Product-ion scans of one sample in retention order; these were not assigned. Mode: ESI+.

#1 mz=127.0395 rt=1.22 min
MZ=127.0412|INT=100
MZ=84.9604|INT=37

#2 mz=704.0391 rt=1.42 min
MZ=644.0153|INT=100
MZ=645.0161|INT=31
MZ=644.7823|INT=11
MZ=318.1613|INT=9
MZ=565.1780|INT=9
MZ=622.0476|INT=9
MZ=224.0172|INT=7
MZ=150.0623|INT=7
MZ=343.9209|INT=7
MZ=623.0383|INT=7
MZ=395.7399|INT=6
MZ=527.6420|INT=6
MZ=349.9709|INT=6
MZ=642.8315|INT=6

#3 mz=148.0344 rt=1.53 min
MZ=105.0321|INT=100
MZ=130.0858|INT=51
MZ=127.0202|INT=35
MZ=102.0594|INT=29
MZ=113.9877|INT=24
MZ=146.0521|INT=24
MZ=130.0545|INT=21
MZ=130.0021|INT=20

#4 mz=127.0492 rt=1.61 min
MZ=84.9607|INT=100
MZ=82.0641|INT=29
MZ=88.0256|INT=21
MZ=122.9702|INT=20

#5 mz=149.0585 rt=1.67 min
MZ=149.0595|INT=100
MZ=130.0862|INT=11
MZ=99.0036|INT=9
MZ=137.0742|INT=7
MZ=138.9566|INT=6
MZ=130.0464|INT=6
MZ=132.0012|INT=6
MZ=137.0096|INT=5
MZ=102.9727|INT=5
MZ=135.0526|INT=5
MZ=131.0096|INT=4
MZ=117.0147|INT=4
MZ=126.9985|INT=4
MZ=134.9979|INT=4

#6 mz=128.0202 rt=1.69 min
MZ=110.0623|INT=100
MZ=82.0654|INT=69
MZ=84.9641|INT=67
MZ=103.9979|INT=54
MZ=95.0735|INT=50
MZ=99.0441|INT=40
MZ=116.9757|INT=38

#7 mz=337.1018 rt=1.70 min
MZ=337.1045|INT=100
MZ=312.3810|INT=3
MZ=275.9717|INT=2
MZ=313.1804|INT=2
MZ=264.8879|INT=2
MZ=112.0746|INT=2
MZ=135.0078|INT=2
MZ=149.0028|INT=2
MZ=155.9802|INT=2
MZ=193.9847|INT=2
MZ=290.9864|INT=2
MZ=212.9873|INT=2
MZ=221.0215|INT=2
MZ=237.1161|INT=2

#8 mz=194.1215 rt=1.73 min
MZ=135.0426|INT=100
MZ=170.9740|INT=36
MZ=142.0211|INT=30
MZ=152.0322|INT=28
MZ=159.0125|INT=26
MZ=134.9460|INT=23
MZ=91.0566|INT=23
MZ=168.9267|INT=18
MZ=182.0318|INT=18
MZ=136.9339|INT=17
MZ=170.9211|INT=17
MZ=109.0664|INT=14

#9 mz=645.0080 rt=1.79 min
MZ=645.0164|INT=100
MZ=602.0223|INT=41
MZ=630.0708|INT=36
MZ=416.0398|INT=32
MZ=399.3380|INT=31
MZ=359.2598|INT=28
MZ=576.4419|INT=28
MZ=583.6107|INT=27
MZ=339.2265|INT=26
MZ=229.8261|INT=25
MZ=371.4575|INT=25
MZ=337.2745|INT=24
MZ=506.4292|INT=24
MZ=237.0287|INT=23

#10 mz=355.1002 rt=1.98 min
MZ=163.0379|INT=100
MZ=164.0432|INT=20
MZ=353.1052|INT=13
MZ=121.0314|INT=11
MZ=201.0097|INT=11
MZ=296.8526|INT=10
MZ=173.9502|INT=10
MZ=145.0286|INT=9
MZ=291.1989|INT=9
MZ=227.1356|INT=8
MZ=248.0860|INT=8
MZ=285.1010|INT=8
MZ=337.1566|INT=8
MZ=137.0568|INT=8

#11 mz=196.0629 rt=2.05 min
MZ=121.0290|INT=100
MZ=122.0304|INT=22
MZ=174.9779|INT=15
MZ=122.0480|INT=13
MZ=139.0748|INT=10
MZ=168.9261|INT=8
MZ=121.0074|INT=6
MZ=118.0034|INT=6
MZ=172.9957|INT=6
MZ=190.9671|INT=6
MZ=152.1105|INT=5
MZ=178.9002|INT=5

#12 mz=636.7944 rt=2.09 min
MZ=204.0868|INT=100
MZ=138.0547|INT=34
MZ=186.0748|INT=18
MZ=205.0961|INT=15
MZ=539.5206|INT=13
MZ=227.1053|INT=11
MZ=538.2349|INT=11
MZ=509.1947|INT=11
MZ=126.0638|INT=10
MZ=429.9507|INT=10
MZ=584.2791|INT=10
MZ=599.0173|INT=10
MZ=293.1192|INT=10
MZ=187.0320|INT=9

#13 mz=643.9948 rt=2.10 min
MZ=602.0301|INT=100
MZ=360.8805|INT=58
MZ=173.0862|INT=57
MZ=273.0971|INT=55
MZ=356.2665|INT=55
MZ=188.0844|INT=53
MZ=622.0256|INT=53
MZ=198.0410|INT=51
MZ=566.6994|INT=49
MZ=517.0001|INT=45
MZ=254.0848|INT=43
MZ=322.0493|INT=43
MZ=481.9037|INT=43
MZ=363.0598|INT=40

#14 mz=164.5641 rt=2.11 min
MZ=151.0426|INT=100
MZ=142.0341|INT=89
MZ=143.0331|INT=73
MZ=124.0864|INT=51
MZ=110.0492|INT=48
MZ=143.9928|INT=46
MZ=152.0377|INT=35
MZ=128.0394|INT=34
MZ=117.0526|INT=33
MZ=105.0321|INT=30
MZ=154.0569|INT=28
MZ=136.9512|INT=25
MZ=123.0815|INT=23
MZ=146.9326|INT=23

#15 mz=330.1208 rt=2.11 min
MZ=283.0643|INT=100
MZ=285.0638|INT=42
MZ=284.0663|INT=32
MZ=149.0602|INT=16
MZ=328.1133|INT=13
MZ=330.1203|INT=13
MZ=267.1216|INT=11
MZ=274.9902|INT=9
MZ=286.0612|INT=9
MZ=179.0265|INT=8
MZ=289.1010|INT=8
MZ=75.0265|INT=7
MZ=182.0312|INT=7
MZ=274.0365|INT=7

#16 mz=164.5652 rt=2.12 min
MZ=151.0397|INT=100
MZ=142.0356|INT=46
MZ=152.0411|INT=31
MZ=154.0305|INT=30
MZ=143.0150|INT=27
MZ=140.8790|INT=26
MZ=143.0316|INT=26
MZ=95.0515|INT=25
MZ=160.0469|INT=24
MZ=103.0907|INT=23
MZ=84.9597|INT=21
MZ=125.9868|INT=21
MZ=119.9452|INT=20
MZ=120.0822|INT=19

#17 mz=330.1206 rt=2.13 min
MZ=283.0626|INT=100
MZ=149.0611|INT=40
MZ=285.0608|INT=37
MZ=328.1178|INT=29
MZ=284.0680|INT=12
MZ=286.0648|INT=11
MZ=255.0656|INT=7
MZ=271.0586|INT=5
MZ=256.0598|INT=5
MZ=259.9968|INT=5
MZ=105.0320|INT=5
MZ=188.0315|INT=5
MZ=283.0070|INT=5
MZ=190.9610|INT=5

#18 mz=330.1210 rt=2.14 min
MZ=283.0629|INT=100
MZ=285.0598|INT=55
MZ=284.0682|INT=25
MZ=149.0622|INT=15
MZ=228.0582|INT=12
MZ=328.1173|INT=10
MZ=286.0633|INT=10
MZ=219.0902|INT=9
MZ=296.9751|INT=9
MZ=177.0350|INT=7
MZ=220.1017|INT=7
MZ=284.1042|INT=6
MZ=255.0607|INT=6
MZ=283.0278|INT=6

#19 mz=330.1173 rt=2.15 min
MZ=283.0619|INT=100
MZ=285.0594|INT=69
MZ=149.0611|INT=34
MZ=284.0632|INT=30
MZ=328.1216|INT=28
MZ=286.0682|INT=16
MZ=330.1154|INT=12
MZ=255.0785|INT=9
MZ=282.9879|INT=8
MZ=241.1242|INT=8
MZ=220.0027|INT=7
MZ=256.0717|INT=6
MZ=312.0811|INT=6
MZ=140.0654|INT=6

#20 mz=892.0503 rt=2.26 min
MZ=622.0300|INT=100
MZ=271.0304|INT=82
MZ=156.0097|INT=22
MZ=623.0291|INT=20
MZ=540.0025|INT=15
MZ=273.0244|INT=11
MZ=541.0059|INT=11
MZ=890.2877|INT=9
MZ=558.0154|INT=8
MZ=761.3104|INT=8
MZ=499.5030|INT=8
MZ=745.0529|INT=8
MZ=434.3283|INT=7
MZ=703.0404|INT=7

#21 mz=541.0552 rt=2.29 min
MZ=271.0332|INT=100
MZ=156.0131|INT=61
MZ=272.0375|INT=19
MZ=273.0292|INT=15
MZ=337.0840|INT=7
MZ=444.4476|INT=7
MZ=333.0260|INT=6
MZ=221.0528|INT=6
MZ=335.9548|INT=6
MZ=269.1347|INT=6
MZ=271.1169|INT=6
MZ=158.0164|INT=5
MZ=269.8947|INT=5
MZ=288.0594|INT=5

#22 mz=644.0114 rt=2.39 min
MZ=644.0155|INT=100
MZ=640.9801|INT=8
MZ=329.8312|INT=5
MZ=641.5129|INT=5
MZ=186.0310|INT=4
MZ=249.0296|INT=4
MZ=641.4697|INT=4
MZ=344.4176|INT=4
MZ=485.8886|INT=4
MZ=169.0439|INT=4
MZ=304.0064|INT=4
MZ=545.3199|INT=4
MZ=160.9794|INT=3
MZ=323.1594|INT=3

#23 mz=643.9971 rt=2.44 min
MZ=545.8320|INT=100
MZ=641.5067|INT=100
MZ=544.9805|INT=98
MZ=515.9725|INT=92
MZ=640.9963|INT=92
MZ=579.7243|INT=90
MZ=350.2957|INT=80
MZ=622.0305|INT=78
MZ=430.9447|INT=74
MZ=601.9950|INT=62
MZ=459.8949|INT=60
MZ=636.0208|INT=58
MZ=331.2063|INT=56
MZ=399.1228|INT=56

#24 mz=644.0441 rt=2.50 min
MZ=602.0086|INT=100
MZ=409.9485|INT=96
MZ=518.6959|INT=85
MZ=339.1963|INT=63
MZ=543.1571|INT=63
MZ=292.1065|INT=58
MZ=318.9001|INT=58
MZ=390.0565|INT=56
MZ=516.5737|INT=56
MZ=560.4733|INT=56
MZ=375.9205|INT=54
MZ=490.8652|INT=54
MZ=525.2499|INT=54
MZ=271.9377|INT=52

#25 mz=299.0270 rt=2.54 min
MZ=299.0309|INT=100
MZ=184.0096|INT=38
MZ=148.0522|INT=18
MZ=136.0395|INT=15
MZ=109.1039|INT=13
MZ=269.0938|INT=13
MZ=269.9689|INT=11
MZ=140.0702|INT=11
MZ=236.9657|INT=11
MZ=257.0204|INT=11
MZ=279.2297|INT=11
MZ=186.9692|INT=10
MZ=140.1121|INT=9
MZ=228.9243|INT=8

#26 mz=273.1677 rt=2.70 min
MZ=273.1669|INT=100
MZ=98.9777|INT=10
MZ=185.9920|INT=10
MZ=128.1085|INT=10
MZ=147.0038|INT=10
MZ=239.9633|INT=10
MZ=264.0849|INT=10
MZ=144.9880|INT=9
MZ=219.1661|INT=8
MZ=163.0233|INT=7
MZ=189.9864|INT=7
MZ=228.9649|INT=7
MZ=234.0049|INT=7
MZ=177.0198|INT=6

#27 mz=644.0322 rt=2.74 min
MZ=602.0292|INT=100
MZ=368.9163|INT=57
MZ=257.9099|INT=56
MZ=83.0201|INT=54
MZ=252.8700|INT=54
MZ=309.0887|INT=54
MZ=462.9591|INT=54
MZ=410.4213|INT=52
MZ=448.8247|INT=46
MZ=582.8586|INT=46
MZ=143.0648|INT=44
MZ=592.1899|INT=44
MZ=602.9083|INT=44
MZ=632.7580|INT=44

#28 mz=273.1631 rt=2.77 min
MZ=273.1658|INT=100
MZ=146.1189|INT=12
MZ=86.0955|INT=10
MZ=116.0695|INT=9
MZ=97.0501|INT=8
MZ=218.9861|INT=8
MZ=234.9472|INT=8
MZ=235.0481|INT=8
MZ=231.0280|INT=7
MZ=127.0657|INT=7
MZ=248.9089|INT=7
MZ=137.0044|INT=7
MZ=213.1004|INT=7
MZ=249.0225|INT=7

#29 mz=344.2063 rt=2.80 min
MZ=344.2054|INT=100
MZ=163.0735|INT=25
MZ=282.9405|INT=11
MZ=304.3656|INT=10
MZ=85.0337|INT=10
MZ=190.9708|INT=10
MZ=165.0924|INT=9
MZ=289.1004|INT=9
MZ=312.9388|INT=9
MZ=317.0659|INT=9
MZ=340.0412|INT=9
MZ=316.0449|INT=9
MZ=119.0832|INT=8
MZ=204.0558|INT=8

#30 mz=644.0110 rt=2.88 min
MZ=644.0078|INT=100
MZ=326.0530|INT=10
MZ=602.0190|INT=7
MZ=484.7806|INT=7
MZ=463.3842|INT=7
MZ=480.0675|INT=7
MZ=468.4927|INT=6
MZ=410.4947|INT=6
MZ=642.0119|INT=6
MZ=542.8141|INT=6
MZ=552.8374|INT=6
MZ=274.9279|INT=6
MZ=622.0361|INT=6
MZ=289.9661|INT=5

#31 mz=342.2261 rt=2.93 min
MZ=342.2292|INT=100
MZ=340.1867|INT=18
MZ=318.0001|INT=16
MZ=152.0332|INT=12
MZ=163.0882|INT=12
MZ=149.1052|INT=11
MZ=85.0285|INT=10
MZ=331.2202|INT=10
MZ=137.0039|INT=9
MZ=154.0181|INT=9
MZ=251.0010|INT=9
MZ=139.0781|INT=8
MZ=163.1109|INT=8
MZ=221.0497|INT=8

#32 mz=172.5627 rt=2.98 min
MZ=150.0135|INT=100
MZ=159.0359|INT=35
MZ=150.0349|INT=35
MZ=145.1006|INT=18
MZ=149.9410|INT=15
MZ=151.9519|INT=15
MZ=118.0453|INT=14
MZ=146.0667|INT=14
MZ=155.1087|INT=13
MZ=111.0418|INT=13
MZ=126.9977|INT=13
MZ=143.0258|INT=13
MZ=145.0406|INT=13
MZ=165.0591|INT=12

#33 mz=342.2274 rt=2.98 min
MZ=299.0582|INT=100
MZ=342.2290|INT=36
MZ=163.0764|INT=26
MZ=199.1228|INT=9
MZ=85.0289|INT=9
MZ=165.0322|INT=9
MZ=172.1412|INT=9
MZ=147.0473|INT=7
MZ=264.0875|INT=7
MZ=300.0500|INT=7
MZ=229.1401|INT=7
MZ=250.9372|INT=7
MZ=297.0447|INT=7
MZ=123.1183|INT=6

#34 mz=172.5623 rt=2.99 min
MZ=150.0156|INT=100
MZ=159.0401|INT=47
MZ=161.0687|INT=17
MZ=132.0058|INT=17
MZ=160.0345|INT=15
MZ=97.0054|INT=14
MZ=145.0366|INT=14
MZ=116.0449|INT=13
MZ=144.0227|INT=13
MZ=171.0491|INT=12
MZ=148.9667|INT=11
MZ=96.0442|INT=10
MZ=118.0466|INT=10
MZ=140.0062|INT=10

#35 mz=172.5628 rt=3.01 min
MZ=159.0381|INT=100
MZ=150.0131|INT=60
MZ=150.0350|INT=44
MZ=151.0312|INT=40
MZ=160.0362|INT=24
MZ=132.0054|INT=13
MZ=122.0206|INT=12
MZ=123.9840|INT=12
MZ=118.0484|INT=10
MZ=148.9761|INT=10
MZ=168.0220|INT=10
MZ=165.0882|INT=10
MZ=151.1844|INT=10
MZ=167.0739|INT=10

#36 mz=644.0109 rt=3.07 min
MZ=644.0092|INT=100
MZ=239.9967|INT=13
MZ=176.1090|INT=11
MZ=403.0152|INT=10
MZ=417.2905|INT=9
MZ=299.0392|INT=9
MZ=356.0318|INT=9
MZ=441.2654|INT=9
MZ=506.2397|INT=9
MZ=581.1204|INT=8
MZ=602.0257|INT=8
MZ=214.9045|INT=8
MZ=418.1757|INT=8
MZ=110.0696|INT=8

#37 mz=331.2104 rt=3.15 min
MZ=331.2112|INT=100
MZ=149.0602|INT=40
MZ=296.0274|INT=12
MZ=99.0826|INT=11
MZ=329.1949|INT=11
MZ=150.0624|INT=10
MZ=131.0023|INT=10
MZ=219.0200|INT=10
MZ=214.0943|INT=9
MZ=319.0883|INT=9
MZ=270.2777|INT=8
MZ=299.0545|INT=8
MZ=266.9891|INT=8
MZ=276.0775|INT=8

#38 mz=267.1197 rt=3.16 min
MZ=267.1190|INT=100
MZ=228.0143|INT=10
MZ=202.0196|INT=8
MZ=170.0688|INT=8
MZ=225.9891|INT=7
MZ=217.9636|INT=7
MZ=201.0094|INT=6
MZ=212.0127|INT=6
MZ=263.0838|INT=6
MZ=265.1112|INT=6
MZ=95.0477|INT=6
MZ=120.0125|INT=6
MZ=180.0485|INT=6
MZ=176.0048|INT=6

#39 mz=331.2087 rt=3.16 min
MZ=331.2080|INT=100
MZ=149.0613|INT=21
MZ=329.1902|INT=15
MZ=301.0511|INT=9
MZ=285.1128|INT=9
MZ=315.1266|INT=9
MZ=297.9807|INT=8
MZ=223.0497|INT=7
MZ=297.1509|INT=7
MZ=148.0647|INT=7
MZ=290.9021|INT=7
MZ=311.6939|INT=7
MZ=217.9961|INT=7
MZ=250.0666|INT=7

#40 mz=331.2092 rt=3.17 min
MZ=331.2094|INT=100
MZ=149.0580|INT=18
MZ=329.1910|INT=10
MZ=266.9749|INT=3
MZ=161.0986|INT=3
MZ=301.1291|INT=3
MZ=263.0653|INT=3
MZ=152.0060|INT=3
MZ=159.1129|INT=3
MZ=176.9865|INT=3
MZ=326.9244|INT=3
MZ=172.9058|INT=2
MZ=245.0697|INT=2
MZ=308.0070|INT=2

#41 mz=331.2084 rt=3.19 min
MZ=331.2078|INT=100
MZ=149.0588|INT=16
MZ=329.1904|INT=5
MZ=261.0966|INT=3
MZ=258.1052|INT=2
MZ=299.0944|INT=2
MZ=180.0315|INT=2
MZ=112.9982|INT=2
MZ=245.0775|INT=2
MZ=124.9889|INT=2
MZ=150.0607|INT=2
MZ=251.0622|INT=2
MZ=311.1791|INT=2
MZ=79.0556|INT=2

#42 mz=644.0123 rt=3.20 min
MZ=644.0143|INT=100
MZ=622.0356|INT=11
MZ=359.0785|INT=10
MZ=487.0453|INT=10
MZ=613.3605|INT=10
MZ=574.8071|INT=8
MZ=176.0220|INT=8
MZ=333.2049|INT=8
MZ=580.9050|INT=8
MZ=168.9487|INT=8
MZ=574.8884|INT=8
MZ=128.9540|INT=7
MZ=354.8445|INT=7
MZ=227.0655|INT=7

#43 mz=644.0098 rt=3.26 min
MZ=644.0143|INT=100
MZ=640.9905|INT=11
MZ=626.2991|INT=9
MZ=301.0667|INT=7
MZ=442.2275|INT=7
MZ=602.0203|INT=7
MZ=606.4874|INT=7
MZ=434.0414|INT=7
MZ=561.5133|INT=7
MZ=612.1211|INT=7
MZ=641.0314|INT=7
MZ=391.0223|INT=7
MZ=397.0349|INT=7
MZ=585.6977|INT=7

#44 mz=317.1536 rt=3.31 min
MZ=149.0598|INT=100
MZ=302.3434|INT=11
MZ=105.0316|INT=10
MZ=302.1016|INT=10
MZ=236.0564|INT=10
MZ=163.1198|INT=9
MZ=252.9086|INT=8
MZ=291.1251|INT=8
MZ=150.0439|INT=7
MZ=151.0759|INT=7
MZ=253.0217|INT=7
MZ=262.9872|INT=7
MZ=166.0488|INT=7
MZ=188.0722|INT=7

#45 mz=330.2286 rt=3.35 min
MZ=330.2264|INT=100
MZ=149.0596|INT=51
MZ=127.1116|INT=34
MZ=109.1030|INT=20
MZ=261.0999|INT=11
MZ=257.8077|INT=9
MZ=105.0334|INT=8
MZ=289.9348|INT=8
MZ=307.9915|INT=8
MZ=110.1036|INT=7
MZ=151.1151|INT=7
MZ=198.0935|INT=7
MZ=262.0194|INT=7
MZ=275.2051|INT=7

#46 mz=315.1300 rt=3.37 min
MZ=149.0602|INT=100
MZ=313.1598|INT=15
MZ=150.0660|INT=15
MZ=169.0757|INT=13
MZ=105.0288|INT=12
MZ=181.0139|INT=11
MZ=297.0449|INT=10
MZ=227.1171|INT=10
MZ=287.8788|INT=10
MZ=255.1071|INT=9
MZ=269.9753|INT=8
MZ=221.0283|INT=8
MZ=141.0660|INT=7
MZ=297.1761|INT=7

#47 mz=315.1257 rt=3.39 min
MZ=149.0596|INT=100
MZ=150.0620|INT=11
MZ=193.0432|INT=7
MZ=279.9383|INT=7
MZ=308.9837|INT=7
MZ=243.0904|INT=6
MZ=159.0069|INT=5
MZ=299.1476|INT=5
MZ=245.9928|INT=5
MZ=313.1752|INT=5
MZ=222.9492|INT=5
MZ=275.9998|INT=5
MZ=313.0330|INT=5
MZ=236.0603|INT=5

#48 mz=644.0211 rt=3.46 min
MZ=644.0155|INT=100
MZ=499.8666|INT=14
MZ=584.9957|INT=12
MZ=472.0804|INT=11
MZ=375.9713|INT=11
MZ=390.9343|INT=11
MZ=297.1221|INT=10
MZ=602.0142|INT=10
MZ=191.0403|INT=10
MZ=314.9074|INT=10
MZ=484.5133|INT=10
MZ=640.9197|INT=10
MZ=323.9941|INT=9
MZ=550.0099|INT=9

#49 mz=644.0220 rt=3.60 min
MZ=642.2483|INT=100
MZ=622.0322|INT=93
MZ=85.0355|INT=72
MZ=434.3682|INT=72
MZ=455.5235|INT=69
MZ=543.0141|INT=67
MZ=343.9942|INT=65
MZ=420.1060|INT=65
MZ=421.7133|INT=65
MZ=550.9947|INT=63
MZ=487.9256|INT=61
MZ=539.5877|INT=59
MZ=582.0139|INT=59
MZ=641.3466|INT=59

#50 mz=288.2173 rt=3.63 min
MZ=288.2137|INT=100
MZ=85.0278|INT=43
MZ=220.9292|INT=10
MZ=222.9020|INT=9
MZ=148.0672|INT=9
MZ=225.0093|INT=9
MZ=229.0603|INT=8
MZ=97.1021|INT=8
MZ=120.0125|INT=7
MZ=125.0929|INT=7
MZ=257.8337|INT=7
MZ=266.0205|INT=7
MZ=236.0840|INT=7
MZ=157.0159|INT=7

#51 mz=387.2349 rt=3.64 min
MZ=387.2375|INT=100
MZ=371.2603|INT=17
MZ=353.2463|INT=16
MZ=129.0694|INT=10
MZ=371.1984|INT=10
MZ=385.1595|INT=10
MZ=231.1739|INT=10
MZ=143.0366|INT=9
MZ=335.2348|INT=9
MZ=295.9677|INT=9
MZ=93.0677|INT=9
MZ=201.0703|INT=8
MZ=209.0770|INT=8
MZ=292.9031|INT=8

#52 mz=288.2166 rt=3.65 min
MZ=288.2148|INT=100
MZ=85.0312|INT=23
MZ=229.1319|INT=7
MZ=209.1602|INT=6
MZ=261.2472|INT=6
MZ=147.0345|INT=6
MZ=264.9716|INT=6
MZ=272.1736|INT=6
MZ=284.9972|INT=6
MZ=88.0406|INT=5
MZ=127.1085|INT=4
MZ=208.9287|INT=4
MZ=127.0757|INT=4
MZ=189.9333|INT=4

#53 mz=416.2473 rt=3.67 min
MZ=416.2436|INT=100
MZ=85.0295|INT=10
MZ=217.9621|INT=10
MZ=305.1738|INT=9
MZ=369.0208|INT=7
MZ=239.0687|INT=6
MZ=97.0674|INT=6
MZ=224.0809|INT=6
MZ=313.0508|INT=6
MZ=203.1465|INT=5
MZ=255.0032|INT=5
MZ=293.9328|INT=5
MZ=301.0179|INT=5
MZ=319.1851|INT=5

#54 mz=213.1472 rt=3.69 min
MZ=213.1432|INT=100
MZ=191.0891|INT=14
MZ=127.0263|INT=12
MZ=209.9911|INT=11
MZ=189.0634|INT=11
MZ=167.1454|INT=10
MZ=181.0893|INT=10
MZ=195.0110|INT=10
MZ=201.0506|INT=10
MZ=84.9555|INT=10
MZ=170.9967|INT=10
MZ=115.0520|INT=9
MZ=125.9884|INT=8
MZ=127.9811|INT=8

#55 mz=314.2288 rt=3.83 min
MZ=149.0596|INT=100
MZ=299.1447|INT=23
MZ=166.0914|INT=15
MZ=287.1235|INT=10
MZ=312.2164|INT=10
MZ=215.0267|INT=10
MZ=277.2389|INT=10
MZ=149.9010|INT=9
MZ=107.0392|INT=9
MZ=136.9390|INT=9
MZ=248.1138|INT=8
MZ=271.0488|INT=8
MZ=172.9578|INT=8
MZ=228.0908|INT=8

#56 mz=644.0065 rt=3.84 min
MZ=644.0104|INT=100
MZ=622.0270|INT=13
MZ=558.5744|INT=11
MZ=340.7420|INT=9
MZ=345.1469|INT=9
MZ=512.7393|INT=9
MZ=560.0969|INT=9
MZ=370.8836|INT=9
MZ=544.5668|INT=8
MZ=386.0495|INT=7
MZ=413.9668|INT=7
MZ=575.9263|INT=7
MZ=475.9880|INT=7
MZ=498.0831|INT=7

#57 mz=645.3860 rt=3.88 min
MZ=415.3240|INT=100
MZ=433.3332|INT=62
MZ=573.3527|INT=40
MZ=469.3518|INT=39
MZ=397.3101|INT=38
MZ=416.6604|INT=33
MZ=368.9081|INT=30
MZ=317.0107|INT=29
MZ=315.0471|INT=29
MZ=321.1375|INT=28
MZ=443.9239|INT=28
MZ=244.9805|INT=27
MZ=554.0158|INT=26
MZ=297.1236|INT=25

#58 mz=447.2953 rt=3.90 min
MZ=447.2941|INT=100
MZ=151.0070|INT=11
MZ=430.4423|INT=11
MZ=142.0889|INT=9
MZ=355.8367|INT=9
MZ=395.8860|INT=9
MZ=337.1294|INT=9
MZ=361.1330|INT=8
MZ=324.0185|INT=8
MZ=359.9961|INT=8
MZ=408.1165|INT=8
MZ=185.1255|INT=8
MZ=373.1672|INT=8
MZ=309.9784|INT=8

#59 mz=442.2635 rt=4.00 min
MZ=442.2671|INT=100
MZ=391.1014|INT=15
MZ=81.0706|INT=14
MZ=381.0001|INT=13
MZ=291.0785|INT=13
MZ=316.0008|INT=13
MZ=307.6653|INT=12
MZ=357.1449|INT=12
MZ=421.0239|INT=12
MZ=280.9639|INT=11
MZ=400.1690|INT=11
MZ=242.0028|INT=11
MZ=347.4197|INT=11
MZ=167.0069|INT=10

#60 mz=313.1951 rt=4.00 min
MZ=149.0602|INT=100
MZ=85.0307|INT=29
MZ=191.0760|INT=12
MZ=98.9887|INT=11
MZ=105.0326|INT=11
MZ=106.0373|INT=10
MZ=212.1988|INT=10
MZ=99.9873|INT=9
MZ=189.0443|INT=9
MZ=285.1443|INT=8
MZ=183.0082|INT=8
MZ=121.0960|INT=7
MZ=229.0753|INT=7
MZ=84.9600|INT=7

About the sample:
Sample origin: Homo sapiens
Acquired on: impact
Study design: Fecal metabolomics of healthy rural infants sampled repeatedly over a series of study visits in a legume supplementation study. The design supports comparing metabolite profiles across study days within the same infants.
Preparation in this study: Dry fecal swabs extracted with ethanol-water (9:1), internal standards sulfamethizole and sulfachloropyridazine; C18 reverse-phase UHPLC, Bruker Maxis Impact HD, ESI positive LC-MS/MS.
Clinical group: healthy
Time: day 24
Extract: ethanol-water (9:1)
Method: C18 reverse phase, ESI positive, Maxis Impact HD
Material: feces
Study: Malawi Legume Study
